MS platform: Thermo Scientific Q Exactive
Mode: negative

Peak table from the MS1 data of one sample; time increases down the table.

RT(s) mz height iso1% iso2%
121 353.179 2.1e5 23 -
121 103.921 1.7e5 - -
121 307.111 1.4e5 - -
121 323.640 1.3e5 31 -
121 296.064 3.3e5 38 -
121 182.009 1.5e5 - -
122 339.163 3.5e5 - -
122 183.004 2.4e5 - -
122 323.106 1.4e5 - -
122 866.505 2.2e5 - -
122 316.134 1.5e5 46 -
122 267.109 1.2e5 - -
123 325.148 3.6e5 21 -
123 162.982 2.8e5 - -
123 367.216 2.6e5 23 -
123 283.110 2.4e5 - -
123 79.956 4.4e5 - -
123 79.955 1.5e5 - -
123 314.975 6.6e5 13 9
123 105.960 2.8e5 - -
124 79.956 4.9e5 - -
124 307.211 4.0e5 20 -
124 246.075 3.7e5 26 -
124 316.116 2.5e5 - -
124 230.997 1.7e5 - -
124 355.195 1.6e5 - -
124 583.407 1.4e5 - -
124 375.182 1.3e5 - -
124 339.184 8.2e5 17 33
124 353.200 5.7e5 - -
124 865.501 3.6e5 - -
124 569.391 2.6e5 29 -
124 308.119 2.1e5 - -
124 296.119 2.0e5 38 -
124 555.375 2.0e5 37 -
124 311.132 1.4e5 - -
125 230.013 8.3e5 - -
126 300.637 4.0e5 32 -
126 280.183 2.8e5 - -
126 327.163 2.6e5 - -
126 275.169 1.9e5 - -
126 451.149 1.7e5 - -
126 319.195 1.3e5 - -
126 79.956 4.4e5 - -
126 239.013 4.1e5 12 -
126 361.166 2.4e5 - -
126 243.992 2.1e5 - -
126 193.072 1.4e5 - -
127 297.127 1.9e5 40 -
127 277.328 1.5e5 - -
127 432.221 9.7e5 27 -
127 434.237 2.1e5 - -
127 259.969 1.7e5 - -
127 305.179 6.0e5 18 -
127 286.116 4.8e5 - -
127 188.905 3.8e5 - -
127 284.606 3.0e5 39 -
127 249.153 1.7e5 - -
127 267.008 1.6e5 - -
127 266.588 1.5e5 - -
127 324.132 1.4e5 - -
127 317.124 1.3e5 - -
128 217.017 3.4e5 - -
128 183.066 1.4e5 - -
128 287.620 2.6e5 42 -
128 247.584 1.6e5 - -
128 268.997 1.4e5 - -
129 107.036 1.2e5 - -
129 203.002 5.3e5 - -
129 186.064 1.9e5 - -
129 290.083 5.4e5 30 -
129 282.020 1.4e5 - -
130 247.082 4.4e5 - -
130 354.174 1.3e5 - -
131 280.622 6.8e5 43 -
131 309.624 3.1e5 29 -
131 280.612 3.1e5 34 -
131 277.598 1.8e5 - -
131 304.107 1.5e5 27 -
131 315.625 1.2e5 - -
131 255.088 2.5e5 35 -
131 239.129 1.9e5 - -
131 336.899 1.3e5 - -
132 300.619 7.5e5 35 -
132 293.612 3.3e5 31 -
132 299.611 2.9e5 29 -
132 497.167 2.7e5 26 39
132 201.113 1.9e5 - -
132 307.627 1.6e5 36 -
132 207.012 1.3e5 - -
132 173.118 1.4e5 - -
132 241.072 6.8e5 - -
132 278.073 2.0e5 22 -
133 321.210 5.7e5 - -
133 249.078 2.8e5 26 -
133 332.905 1.4e5 - -
133 475.181 8.7e5 23 -
133 273.134 1.8e5 - -
133 241.574 1.6e5 - -
134 281.575 2.8e5 33 -
134 334.902 1.9e5 - -
134 234.064 1.5e5 25 -
135 199.007 2.6e5 - -
135 308.198 2.6e5 - -
135 324.114 2.4e5 30 -
135 471.149 2.2e5 - -
135 82.954 3.7e5 - -
136 137.024 4.3e5 - -
136 301.627 3.4e5 33 -
136 308.635 3.2e5 38 -
136 271.228 1.9e5 - -
136 769.502 1.5e5 41 -
136 84.951 1.5e5 - -
136 115.076 7.1e5 8 -
136 365.342 5.5e5 26 -
136 311.106 2.3e5 - -
136 160.914 1.6e5 - -
137 126.987 2.4e5 - -
137 527.268 2.3e5 - -
137 93.034 1.8e5 - -
137 396.348 1.7e5 - -
137 360.200 3.9e5 29 -
137 277.145 2.1e5 - -
137 91.030 1.5e5 - -
137 208.976 3.4e5 - -
137 337.310 1.8e5 - -
137 125.995 1.3e5 - -
137 231.549 3.0e5 - -
137 355.264 2.7e5 28 -
138 614.207 4.9e5 34 -
138 357.280 4.8e5 - -
138 512.267 1.7e5 40 -
138 171.012 3.0e5 - -
138 363.327 1.8e5 - -
138 169.087 2.9e5 - -
138 650.278 1.5e5 - -
138 123.056 1.2e5 - -
139 83.025 7.5e5 - -
139 311.295 5.7e5 21 -
139 232.024 3.9e5 - -
139 276.095 2.2e5 - -
139 315.132 1.9e5 - -
139 92.025 1.7e5 - -
139 211.134 1.7e5 - -
139 115.004 1.5e5 - -
139 99.020 1.4e5 - -
139 273.186 9.6e5 21 -
139 297.280 6.8e5 - -
139 263.013 4.1e5 - -
139 333.279 1.8e5 - -
139 399.220 1.4e5 - -
139 316.632 2.9e5 - -
139 312.133 1.6e5 - -
140 275.594 7.0e5 - -
140 112.972 1.6e5 - -
140 348.141 1.5e5 - -
140 390.229 1.4e5 - -
140 386.200 1.4e5 - -
140 372.184 1.3e5 - -
140 295.263 5.0e5 23 -
140 315.233 4.1e5 - -
140 587.504 2.8e5 - -
140 168.066 2.6e5 - -
140 250.027 2.5e5 - -
140 567.535 2.3e5 31 -
140 192.078 1.7e5 - -
140 314.215 1.7e5 - -
140 320.168 9.9e5 27 -
140 563.504 2.7e5 20 -
140 350.175 2.5e5 36 -
140 332.134 2.4e5 - -
140 293.248 2.0e5 - -
140 225.113 1.6e5 - -
141 379.251 3.9e5 16 -
141 377.236 2.0e5 - -
141 235.953 2.0e5 - -
141 95.952 1.8e5 - -
141 324.200 1.7e5 - -
141 370.169 1.6e5 - -
141 146.966 8.6e5 - -
141 249.185 2.1e5 - -
141 583.473 1.9e5 - -
141 561.487 1.5e5 - -
141 276.138 1.4e5 - -
141 190.072 1.3e5 - -
141 121.014 1.2e5 - -
141 267.232 8.9e5 20 -
141 539.504 7.8e5 43 -
141 559.473 3.0e5 - -
141 451.151 2.8e5 - -
141 271.145 2.6e5 - -
141 565.519 2.3e5 - -
141 481.281 2.1e5 - -
141 145.077 1.9e5 - -
141 375.220 1.9e5 - -
141 82.041 1.8e5 - -
141 585.488 1.6e5 - -
141 477.196 1.5e5 - -
141 284.115 1.5e5 - -
141 195.953 1.3e5 - -
141 537.488 3.9e5 49 -
141 339.254 3.8e5 - -
141 348.177 3.6e5 35 -
141 150.056 1.9e5 - -
141 300.200 1.7e5 - -
141 298.283 1.5e5 - -
141 215.165 1.5e5 - -
142 118.005 8.2e5 - -
142 535.472 4.4e5 49 -
142 339.927 2.0e5 - -
142 123.989 1.4e5 - -
142 170.009 1.4e5 - -
142 351.220 8.7e5 - -
142 287.105 7.0e5 - -
142 480.278 5.2e5 - -
142 389.158 4.3e5 - -
142 239.201 2.5e5 - -
142 569.278 2.2e5 - -
142 191.180 1.6e5 - -
142 449.139 1.3e5 - -
142 204.981 1.3e5 - -
142 96.960 6.2e5 - -
142 515.304 6.0e5 29 -
142 285.596 5.1e5 34 -
142 304.108 4.6e5 - -
142 171.102 3.0e5 - -
142 199.097 2.4e5 - -
142 138.056 2.0e5 - -
142 487.342 1.8e5 - -
142 309.171 1.7e5 - -
142 457.332 1.4e5 - -
142 256.078 1.4e5 - -
143 83.025 9.3e5 - -
143 288.610 4.9e5 55 -
143 337.236 2.4e5 - -
143 91.030 2.4e5 - -
143 294.984 1.9e5 - -
143 301.238 4.4e5 19 -
143 256.102 3.5e5 - -
143 286.184 2.0e5 - -
143 352.224 1.7e5 - -
143 271.228 1.7e5 - -
143 141.020 1.6e5 - -
143 366.210 1.5e5 - -
143 576.230 1.4e5 - -
143 236.002 1.4e5 - -
143 126.020 1.3e5 - -
143 187.097 1.3e5 - -
143 249.150 2.9e5 - -
143 275.201 2.6e5 - -
143 189.165 2.4e5 - -
143 114.020 2.0e5 - -
143 339.215 1.6e5 - -
143 279.007 1.3e5 - -
144 116.928 1.0e6 - -
144 251.201 4.2e5 - -
144 256.369 3.0e5 - -
144 175.124 1.9e5 - -
144 233.013 1.8e5 - -
144 265.217 1.6e5 - -
144 254.623 1.7e5 - -
144 161.913 1.7e5 - -
144 79.956 1.4e5 - -
144 280.137 1.0e6 20 -
144 143.071 2.5e5 - -
144 237.185 2.4e5 - -
144 163.040 2.4e5 - -
144 283.108 2.0e5 - -
144 124.984 1.7e5 - -
144 200.088 1.6e5 - -
144 485.327 1.6e5 - -
145 399.187 3.2e5 - -
145 357.150 2.4e5 - -
145 679.316 1.4e5 - -
145 255.630 1.3e5 - -
145 313.239 2.3e5 - -
145 343.227 2.2e5 - -
145 272.168 2.2e5 - -
145 223.170 6.3e5 15 -
145 545.314 3.2e5 - -
145 341.004 2.6e5 - -
145 595.272 2.2e5 - -
145 327.959 1.4e5 - -
145 328.162 5.6e5 34 -
145 298.246 3.1e5 - -
145 225.186 2.9e5 - -
145 578.246 2.6e5 - -
145 239.165 1.7e5 - -
145 287.222 1.7e5 - -
145 301.609 1.6e5 - -
145 281.611 1.3e5 - -
146 199.592 2.7e5 - -
146 196.370 2.1e5 - -
146 258.153 8.2e5 16 -
146 149.024 2.6e5 - -
146 247.544 1.3e5 - -
147 341.170 8.0e5 37 -
147 385.172 6.0e5 20 -
147 186.072 3.2e5 - -
147 372.160 1.5e5 - -
147 489.159 1.4e5 - -
147 149.133 3.1e5 - -
147 430.015 1.3e5 - -
147 422.961 1.3e5 - -
147 291.124 4.5e5 - -
147 234.158 3.0e5 - -
147 329.170 2.7e5 - -
147 356.172 1.8e5 - -
147 420.964 1.4e5 - -
148 371.156 5.6e5 - -
148 193.080 2.8e5 - -
148 401.200 2.4e5 - -
148 221.082 1.5e5 - -
148 293.212 1.4e5 - -
148 323.622 5.3e5 38 -
148 302.617 1.8e5 - -
148 299.075 1.4e5 - -
148 406.949 1.2e5 - -
148 315.196 3.3e5 - -
148 197.154 2.8e5 - -
148 225.056 1.4e5 - -
149 149.009 2.9e5 - -
149 181.091 1.6e5 - -
149 188.951 2.7e5 - -
149 190.948 1.8e5 - -
149 305.023 1.3e5 - -
150 269.212 1.0e6 17 -
150 250.145 5.1e5 - -
150 334.162 2.4e5 40 -
150 240.106 7.0e5 14 -
150 357.101 6.1e5 - -
150 313.181 3.0e5 30 -
150 166.040 2.2e5 - -
150 293.139 1.5e5 - -
150 409.203 1.3e5 - -
150 185.154 9.1e5 12 -
150 230.122 4.1e5 16 -
150 531.299 3.2e5 30 -
150 179.065 1.4e5 - -
151 327.154 4.3e5 38 -
151 357.140 3.1e5 - -
151 295.228 2.6e5 - -
151 283.987 2.0e5 - -
151 173.118 1.8e5 - -
151 183.139 1.5e5 - -
151 257.176 9.2e5 16 -
151 299.259 8.3e5 18 -
151 219.175 5.5e5 - -
151 335.152 3.5e5 - -
151 387.238 1.4e5 - -
151 491.184 1.3e5 - -
151 358.105 1.2e5 - -
152 101.981 1.9e5 - -
152 261.149 1.8e5 - -
153 377.177 1.7e5 - -
153 247.170 5.2e5 - -
153 344.173 3.7e5 - -
153 329.154 2.9e5 29 -
153 276.029 1.7e5 - -
153 273.091 1.5e5 - -
153 396.348 1.3e5 - -
153 138.020 1.0e6 - -
153 116.929 9.8e5 - -
153 407.188 3.6e5 36 -
153 109.041 3.5e5 - -
153 169.123 2.9e5 - -
153 91.030 2.7e5 - -
153 164.035 2.3e5 - -
153 107.036 2.2e5 - -
153 92.025 2.1e5 - -
153 594.241 2.1e5 - -
153 134.061 1.6e5 - -
153 279.196 1.5e5 - -
153 118.918 1.5e5 - -
153 335.653 1.3e5 - -
153 120.020 1.2e5 - -
154 461.249 8.2e5 61 -
154 263.130 3.9e5 34 -
154 194.057 1.3e5 - -
154 98.949 5.4e5 - -
154 297.614 5.1e5 - -
154 121.031 2.8e5 - -
154 122.025 1.6e5 - -
154 923.504 1.5e5 - -
154 253.087 1.5e5 - -
154 222.091 2.8e5 - -
154 264.138 2.6e5 - -
154 274.048 2.4e5 - -
154 84.009 2.0e5 - -
154 434.006 1.9e5 - -
154 231.160 1.8e5 - -
154 468.246 1.6e5 - -
154 82.030 1.6e5 - -
154 263.165 1.6e5 - -
154 429.337 1.5e5 - -
154 302.169 1.3e5 - -
154 211.134 9.9e5 17 -
154 253.144 7.4e5 - -
154 417.043 4.4e5 25 -
154 91.022 3.9e5 - -
